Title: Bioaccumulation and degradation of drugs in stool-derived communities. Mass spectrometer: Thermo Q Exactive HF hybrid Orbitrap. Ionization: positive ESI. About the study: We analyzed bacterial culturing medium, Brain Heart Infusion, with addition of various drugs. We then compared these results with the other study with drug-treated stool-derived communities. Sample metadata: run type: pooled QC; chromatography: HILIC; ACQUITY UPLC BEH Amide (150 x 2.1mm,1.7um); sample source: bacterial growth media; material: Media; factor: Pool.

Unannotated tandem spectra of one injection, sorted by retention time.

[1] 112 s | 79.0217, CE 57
61.011 [229] | 62.019 [65] | 62.990 [37] | 63.998 [1000] | 79.022 [949]

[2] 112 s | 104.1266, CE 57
58.066 [204] | 59.074 [49] | 60.081 [1000]

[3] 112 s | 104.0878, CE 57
58.066 [207] | 59.073 [47] | 60.081 [1000] | 104.086 [18]

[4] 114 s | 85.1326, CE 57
66.116 [1000] | 68.130 [992] | 85.133 [425]

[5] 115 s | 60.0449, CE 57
60.045 [1000] | 60.058 [171] | 60.064 [477]

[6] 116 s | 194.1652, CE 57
54.034 [16] | 67.055 [22] | 70.066 [31] | 72.081 [23] | 79.055 [15]
80.050 [23] | 84.081 [37] | 94.066 [24] | 96.081 [467] | 98.097 [14]
123.092 [19] | 166.134 [74] | 177.139 [31] | 194.167 [1000]

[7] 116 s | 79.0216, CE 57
61.011 [234] | 62.019 [72] | 62.990 [35] | 63.998 [1000] | 79.022 [956]

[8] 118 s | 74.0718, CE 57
57.045 [1000] | 74.072 [351]

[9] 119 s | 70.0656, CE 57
68.050 [21] | 70.066 [1000]

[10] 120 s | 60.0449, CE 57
53.895 [5] | 60.045 [1000]

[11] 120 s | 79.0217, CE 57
61.011 [237] | 62.019 [70] | 62.990 [38] | 63.998 [1000] | 79.022 [944]

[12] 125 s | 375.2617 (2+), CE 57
55.055 [96] | 72.081 [188] | 81.070 [29] | 83.050 [1000] | 88.076 [28]
98.097 [93] | 115.076 [64] | 116.071 [63] | 116.107 [96] | 127.076 [45]
158.118 [93] | 375.261 [100] | 591.422 [382] | 592.422 [73]

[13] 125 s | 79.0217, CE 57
61.011 [228] | 62.019 [69] | 62.990 [35] | 63.998 [1000] | 79.022 [923]

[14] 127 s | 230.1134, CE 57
56.050 [129] | 70.066 [97] | 71.069 [48] | 74.061 [358] | 84.045 [596]
111.056 [112] | 140.071 [221] | 141.066 [51] | 167.082 [116] | 169.061 [231]
185.092 [95] | 195.076 [182] | 213.087 [1000] | 230.114 [73]

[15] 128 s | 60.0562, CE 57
60.045 [136] | 60.056 [1000]

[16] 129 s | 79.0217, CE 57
61.011 [235] | 62.019 [72] | 62.990 [37] | 63.998 [1000] | 79.022 [956]

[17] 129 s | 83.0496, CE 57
53.039 [25] | 55.019 [18] | 55.055 [362] | 65.039 [10] | 78.949 [9]
83.050 [1000]

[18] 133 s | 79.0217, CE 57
61.011 [234] | 62.019 [72] | 62.991 [46] | 63.998 [1000] | 79.022 [953]

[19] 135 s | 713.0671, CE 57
70.066 [181] | 71.038 [97] | 88.064 [143] | 90.061 [66] | 177.044 [307]
179.040 [320] | 283.050 [428] | 285.047 [1000] | 287.044 [526] | 336.052 [272]
338.050 [874] | 340.047 [715] | 342.044 [118] | 391.054 [77]

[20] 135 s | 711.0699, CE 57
70.066 [102] | 71.037 [110] | 88.064 [208] | 177.044 [357] | 179.041 [266]
283.050 [667] | 285.047 [899] | 287.045 [229] | 303.800 [70] | 336.054 [543]
338.050 [1000] | 340.046 [273] | 391.052 [79] | 634.703 [60]

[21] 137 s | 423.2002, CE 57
324.131 [18] | 423.200 [1000]

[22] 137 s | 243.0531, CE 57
84.081 [309] | 243.053 [1000]

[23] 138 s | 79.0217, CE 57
61.011 [227] | 62.019 [70] | 62.991 [32] | 63.998 [1000] | 79.022 [953]

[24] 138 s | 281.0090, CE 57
70.254 [10] | 74.919 [8] | 281.009 [1000]

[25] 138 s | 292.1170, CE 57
122.925 [21] | 151.903 [18] | 193.038 [17] | 208.014 [94] | 261.998 [33]
292.117 [1000]

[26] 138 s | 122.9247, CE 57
52.020 [327] | 55.991 [383] | 65.936 [353] | 80.050 [1000] | 122.924 [456]

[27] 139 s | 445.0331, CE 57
60.498 [13] | 60.501 [13] | 86.097 [19] | 241.998 [1000]

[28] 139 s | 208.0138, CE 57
52.002 [14] | 52.004 [13] | 83.999 [8] | 104.058 [8] | 104.925 [9]
120.081 [8] | 121.084 [28] | 122.925 [8] | 145.065 [9] | 162.091 [8]
167.090 [8] | 172.193 [7] | 208.014 [1000]

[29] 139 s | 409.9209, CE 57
104.926 [11] | 122.925 [16] | 184.454 [14] | 203.726 [15] | 241.998 [1000]

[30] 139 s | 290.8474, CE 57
122.925 [1000] | 122.948 [12] | 200.955 [11] | 206.886 [129] | 286.916 [14]

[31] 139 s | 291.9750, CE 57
122.925 [20] | 132.119 [11] | 203.159 [11] | 207.991 [22] | 208.014 [1000]
210.235 [14]

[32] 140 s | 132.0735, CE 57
86.097 [1000]

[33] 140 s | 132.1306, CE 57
86.097 [1000]

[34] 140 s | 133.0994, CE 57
75.197 [13] | 79.720 [13] | 86.097 [176] | 87.100 [1000]

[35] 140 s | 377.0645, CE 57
118.143 [14] | 176.998 [18] | 208.014 [1000] | 208.037 [31] | 209.017 [103]

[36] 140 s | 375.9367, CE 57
57.089 [21] | 70.066 [43] | 82.094 [19] | 102.943 [22] | 115.049 [23]
122.925 [23] | 135.144 [21] | 207.990 [29] | 208.014 [1000] | 208.203 [22]
291.976 [26]

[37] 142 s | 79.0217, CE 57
61.011 [235] | 62.019 [75] | 62.991 [41] | 63.998 [1000] | 79.022 [937]

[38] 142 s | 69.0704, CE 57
53.003 [437] | 53.039 [264] | 69.071 [1000]

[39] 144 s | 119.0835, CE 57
58.066 [758] | 59.069 [1000] | 59.073 [360] | 60.077 [578]

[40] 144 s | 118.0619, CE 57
58.066 [1000] | 59.074 [539] | 118.066 [21]

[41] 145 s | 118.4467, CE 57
58.066 [1000] | 59.074 [509] | 60.077 [10]

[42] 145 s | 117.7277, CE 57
58.066 [1000] | 59.074 [472]

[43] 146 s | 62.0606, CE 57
51.788 [31] | 52.863 [30] | 59.892 [34] | 62.061 [1000]

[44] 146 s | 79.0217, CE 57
61.011 [223] | 62.019 [66] | 62.990 [41] | 63.998 [1000] | 79.022 [933]

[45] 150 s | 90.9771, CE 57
54.181 [539] | 62.982 [730] | 65.039 [1000]

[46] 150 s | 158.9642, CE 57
72.081 [22] | 90.977 [1000] | 96.053 [15] | 111.056 [19] | 123.056 [18]
141.066 [19]

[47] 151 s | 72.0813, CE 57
53.039 [46] | 55.055 [1000] | 56.050 [107] | 57.058 [438] | 72.081 [649]

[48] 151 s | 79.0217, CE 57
61.011 [236] | 62.019 [68] | 62.991 [37] | 63.998 [1000] | 79.022 [948]

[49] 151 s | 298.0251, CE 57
162.050 [1000] | 230.037 [17]

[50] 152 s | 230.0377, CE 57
70.066 [24] | 162.050 [1000] | 184.108 [27]

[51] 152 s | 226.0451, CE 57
70.066 [6] | 90.977 [10] | 110.071 [11] | 117.988 [6] | 178.781 [5]
180.096 [5] | 209.128 [6] | 226.045 [1000]

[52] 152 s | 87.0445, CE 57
69.034 [19] | 70.037 [111] | 87.044 [1000]

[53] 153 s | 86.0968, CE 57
58.066 [15] | 68.050 [54] | 69.034 [1000] | 69.070 [22] | 86.097 [34]

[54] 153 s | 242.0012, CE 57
62.982 [14] | 90.977 [21] | 174.014 [1000] | 174.050 [66] | 192.025 [13]
195.995 [25] | 242.000 [22]

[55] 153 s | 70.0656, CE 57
68.050 [20] | 70.066 [1000]

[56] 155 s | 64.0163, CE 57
50.433 [756] | 53.004 [725] | 54.476 [1000] | 55.026 [822] | 55.694 [694]
55.916 [696] | 57.669 [703] | 58.160 [794] | 60.619 [813] | 61.772 [800]

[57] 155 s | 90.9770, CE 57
65.039 [1000] | 73.496 [231]

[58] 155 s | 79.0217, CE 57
61.011 [238] | 62.019 [72] | 62.991 [39] | 63.998 [1000] | 79.022 [934]

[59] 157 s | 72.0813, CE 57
53.039 [58] | 55.055 [1000] | 56.050 [117] | 57.058 [444] | 72.081 [732]

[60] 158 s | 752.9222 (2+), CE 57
115.087 [148] | 183.149 [112] | 215.139 [503] | 226.119 [231] | 340.162 [133]
453.246 [145] | 522.266 [67] | 635.351 [172] | 636.338 [112] | 638.349 [110]
653.361 [337] | 852.483 [1000] | 853.485 [145] | 1290.708 [90]

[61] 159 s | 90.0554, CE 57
90.055 [1000]

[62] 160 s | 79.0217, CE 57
61.011 [218] | 62.019 [80] | 62.991 [34] | 63.998 [1000] | 79.022 [942]

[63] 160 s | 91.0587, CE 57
64.088 [202] | 65.039 [316] | 91.060 [1000]

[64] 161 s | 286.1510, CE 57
68.050 [35] | 70.066 [232] | 84.045 [301] | 98.060 [103] | 108.081 [33]
136.076 [39] | 138.091 [35] | 139.050 [99] | 181.097 [426] | 182.101 [34]
209.092 [226] | 227.103 [146] | 269.122 [35] | 286.150 [1000]

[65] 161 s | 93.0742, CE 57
56.839 [280] | 67.924 [314] | 93.074 [1000]

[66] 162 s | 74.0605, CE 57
56.050 [1000] | 57.034 [401] | 74.061 [742]

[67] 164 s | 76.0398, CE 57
57.070 [30] | 70.785 [26] | 76.040 [1000]

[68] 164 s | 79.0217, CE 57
61.011 [221] | 62.019 [70] | 62.991 [38] | 63.998 [1000] | 79.022 [927]

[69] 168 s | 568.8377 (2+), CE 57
84.045 [170] | 84.081 [265] | 86.097 [124] | 115.087 [150] | 129.102 [110]
133.061 [72] | 198.124 [61] | 213.087 [98] | 226.119 [262] | 230.114 [1000]
680.397 [93] | 808.494 [82] | 907.562 [436] | 908.563 [70]

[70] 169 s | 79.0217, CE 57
61.011 [239] | 62.019 [69] | 62.991 [37] | 63.998 [1000] | 79.022 [972]

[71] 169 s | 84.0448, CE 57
56.050 [553] | 84.045 [1000]

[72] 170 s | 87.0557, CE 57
70.029 [1000] | 87.056 [232]

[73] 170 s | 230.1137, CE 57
70.066 [1000] | 71.069 [59] | 84.081 [15] | 114.066 [16] | 115.070 [12]
116.071 [19] | 117.074 [13] | 133.061 [37] | 167.101 [16] | 213.087 [45]
230.114 [209]

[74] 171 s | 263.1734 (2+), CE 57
69.070 [60] | 70.066 [1000] | 84.081 [197] | 86.097 [755] | 98.060 [55]
129.102 [68] | 130.086 [69] | 147.113 [100] | 157.134 [611] | 171.113 [60]
185.129 [103] | 226.155 [43] | 244.166 [242] | 341.219 [545]

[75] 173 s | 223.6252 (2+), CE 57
56.050 [503] | 61.011 [464] | 70.066 [1000] | 74.061 [177] | 84.081 [561]
104.053 [465] | 129.102 [186] | 130.069 [84] | 130.086 [110] | 147.113 [160]
175.090 [122] | 199.624 [180] | 244.165 [249] | 315.203 [145]

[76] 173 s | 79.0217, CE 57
61.011 [229] | 62.019 [70] | 62.990 [38] | 63.998 [1000] | 79.022 [946]

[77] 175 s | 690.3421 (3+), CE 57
226.119 [232] | 235.119 [278] | 269.107 [383] | 323.171 [338] | 331.161 [281]
397.165 [208] | 428.214 [1000] | 673.343 [206] | 682.351 [228] | 747.871 [467]
748.372 [470] | 821.406 [784] | 821.906 [897] | 822.407 [473]

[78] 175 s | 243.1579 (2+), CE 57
56.050 [51] | 69.070 [147] | 70.066 [711] | 83.061 [104] | 84.045 [162]
84.081 [288] | 86.097 [1000] | 129.102 [103] | 130.086 [62] | 131.118 [91]
147.113 [93] | 181.097 [49] | 354.213 [97] | 355.197 [151]

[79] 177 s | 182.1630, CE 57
60.056 [260] | 61.062 [16] | 76.103 [47] | 77.110 [1000] | 78.094 [18]
119.131 [23] | 123.115 [196] | 137.142 [87] | 165.136 [62] | 182.163 [471]

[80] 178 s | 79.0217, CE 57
61.011 [239] | 62.019 [69] | 62.990 [42] | 63.998 [1000] | 79.022 [946]

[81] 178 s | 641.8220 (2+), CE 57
93.045 [145] | 95.061 [92] | 110.072 [1000] | 166.061 [109] | 217.119 [321]
235.119 [184] | 269.107 [309] | 314.171 [832] | 397.165 [144] | 485.240 [115]
533.766 [126] | 641.822 [679] | 969.473 [537] | 970.473 [116]

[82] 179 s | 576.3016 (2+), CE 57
83.061 [206] | 84.045 [216] | 93.045 [126] | 101.071 [73] | 110.072 [1000]
155.093 [152] | 217.119 [227] | 235.119 [185] | 266.125 [152] | 314.171 [635]
419.719 [111] | 576.301 [493] | 838.432 [382] | 839.433 [93]

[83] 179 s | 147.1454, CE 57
56.050 [75] | 67.055 [29] | 84.081 [1000] | 130.086 [181]

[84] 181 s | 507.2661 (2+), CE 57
83.061 [128] | 84.045 [32] | 84.081 [357] | 93.045 [102] | 110.072 [617]
129.102 [122] | 130.087 [28] | 147.113 [45] | 244.166 [110] | 266.161 [49]
507.266 [1000] | 748.369 [55] | 770.365 [43] | 876.464 [39]

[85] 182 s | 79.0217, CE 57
61.011 [227] | 62.019 [74] | 62.990 [37] | 63.998 [1000] | 79.022 [922]

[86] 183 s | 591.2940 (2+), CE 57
83.061 [151] | 84.045 [112] | 84.081 [291] | 86.097 [71] | 93.045 [94]
95.061 [99] | 110.072 [546] | 129.103 [98] | 178.134 [113] | 223.156 [131]
251.150 [85] | 332.145 [254] | 591.293 [1000] | 850.440 [211]

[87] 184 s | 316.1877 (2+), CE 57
56.050 [91] | 70.066 [337] | 83.061 [232] | 84.081 [252] | 86.097 [49]
93.045 [160] | 110.072 [1000] | 129.102 [110] | 156.077 [254] | 183.150 [32]
235.120 [38] | 316.188 [223] | 458.286 [42] | 494.309 [82]

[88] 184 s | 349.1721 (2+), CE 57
56.050 [53] | 60.045 [140] | 70.029 [45] | 70.066 [180] | 84.045 [40]
84.081 [815] | 88.040 [56] | 110.071 [52] | 115.051 [77] | 129.102 [240]
130.087 [183] | 147.113 [162] | 157.060 [66] | 349.172 [1000]

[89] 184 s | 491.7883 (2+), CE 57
70.066 [91] | 83.061 [54] | 84.081 [241] | 85.052 [41] | 86.097 [98]
93.045 [46] | 100.076 [347] | 110.071 [202] | 129.103 [44] | 176.118 [43]
197.129 [64] | 425.760 [98] | 483.275 [92] | 491.788 [1000]

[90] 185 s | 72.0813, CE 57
53.039 [56] | 55.055 [1000] | 56.050 [115] | 57.058 [459] | 58.210 [15]
62.648 [12] | 72.081 [719]

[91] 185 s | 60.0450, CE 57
60.045 [1000] | 60.081 [44]
